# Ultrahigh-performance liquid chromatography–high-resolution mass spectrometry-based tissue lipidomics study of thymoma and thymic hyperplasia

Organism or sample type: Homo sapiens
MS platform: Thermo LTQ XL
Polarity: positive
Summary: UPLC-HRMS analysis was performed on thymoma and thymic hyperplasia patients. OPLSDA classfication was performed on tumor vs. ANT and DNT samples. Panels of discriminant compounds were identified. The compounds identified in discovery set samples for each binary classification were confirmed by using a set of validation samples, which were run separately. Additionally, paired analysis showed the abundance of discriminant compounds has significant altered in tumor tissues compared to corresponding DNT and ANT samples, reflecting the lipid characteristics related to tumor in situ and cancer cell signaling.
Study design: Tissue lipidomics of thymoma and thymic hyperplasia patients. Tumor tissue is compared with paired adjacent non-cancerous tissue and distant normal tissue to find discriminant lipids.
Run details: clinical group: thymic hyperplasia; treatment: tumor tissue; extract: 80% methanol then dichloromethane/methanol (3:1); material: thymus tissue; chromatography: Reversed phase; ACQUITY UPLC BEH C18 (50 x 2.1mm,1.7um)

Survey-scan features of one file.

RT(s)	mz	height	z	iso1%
51	526.392	2.2e4	-	-
51	542.320	2.0e4	-	-
51	125.574	1.6e4	-	-
51	337.143	1.3e4	-	-
51	484.279	1.3e4	-	-
51	977.556	7.7e3	-	-
51	737.509	7.5e3	-	-
51	516.363	7.1e3	-	-
51	332.278	7.0e3	-	-
51	390.319	6.4e3	-	-
51	371.362	5.3e3	-	-
52	284.331	6.1e4	1	14
52	648.442	5.4e4	1	45
52	324.289	5.3e4	-	-
52	604.416	5.2e4	1	27
52	570.353	4.6e4	1	30
52	108.844	3.6e4	-	-
52	287.221	3.5e4	-	-
52	1029.590	3.5e4	1	65
52	546.397	2.3e4	1	48
52	455.312	2.1e4	1	37
52	503.311	2.1e4	-	-
52	1039.668	1.9e4	-	-
52	503.276	1.8e4	-	-
52	130.086	1.8e4	-	-
52	570.419	1.7e4	-	-
52	548.331	1.5e4	-	-
52	418.387	1.4e4	-	-
52	530.285	1.4e4	-	-
52	429.332	1.3e4	-	-
52	342.372	1.3e4	-	-
52	558.293	1.2e4	-	-
52	301.293	1.2e4	-	-
52	411.285	1.1e4	-	-
52	337.273	1.0e4	-	-
52	366.159	8.3e3	-	-
52	965.988	7.6e3	-	-
52	241.498	6.1e3	-	-
52	1142.268	5.7e3	-	-
53	247.227	5.8e4	-	-
53	482.366	3.2e4	-	-
53	502.332	2.8e4	-	-
53	479.307	2.0e4	-	-
53	543.363	1.8e4	-	-
53	506.285	1.5e4	-	-
53	641.324	1.4e4	-	-
53	542.423	1.3e4	-	-
53	732.542	1.3e4	-	-
53	292.284	1.1e4	-	-
53	429.324	1.1e4	-	-
53	444.403	1.0e4	-	-
53	294.263	7.3e3	-	-
54	400.377	5.1e4	1	16
54	438.341	3.7e4	-	-
54	196.779	2.8e4	-	-
54	688.517	2.6e4	1	43
54	119.574	1.9e4	-	-
54	458.346	1.6e4	-	-
54	502.371	1.4e4	-	-
54	1047.638	1.3e4	-	-
54	482.322	1.0e4	-	-
54	516.246	9.3e3	-	-
54	1001.579	7.5e3	-	-
54	589.397	6.0e3	-	-
54	196.698	6.0e3	-	-
54	336.274	5.9e3	-	-
54	315.421	5.5e3	-	-
55	644.491	5.6e4	1	34
55	286.310	5.4e4	-	-
55	548.254	3.8e4	-	-
55	370.294	2.9e4	-	-
55	414.320	1.9e4	-	-
55	478.251	1.7e4	-	-
55	589.424	1.6e4	-	-
55	498.399	1.5e4	-	-
55	548.297	9.7e3	-	-
55	567.382	9.3e3	-	-
55	746.559	7.8e3	-	-
55	320.257	7.2e3	-	-
55	466.292	5.8e3	-	-
55	394.315	6.7e4	-	-
55	530.343	5.2e4	1	34
55	527.368	5.1e4	-	-
55	481.154	3.2e4	-	-
55	454.372	2.3e4	1	22
55	545.370	1.6e4	-	-
55	426.356	1.4e4	-	-
55	242.284	1.2e4	-	-
55	400.340	1.2e4	-	-
55	940.630	1.1e4	-	-
55	658.507	9.6e3	-	-
55	398.326	8.3e3	-	-
55	385.349	7.7e3	-	-
55	1024.636	6.5e3	-	-
55	702.533	6.4e3	-	-
55	593.377	3.9e3	-	-
56	399.393	5.9e4	1	21
56	350.289	5.3e4	1	15
56	336.325	3.4e4	1	14
56	973.621	2.3e4	1	54
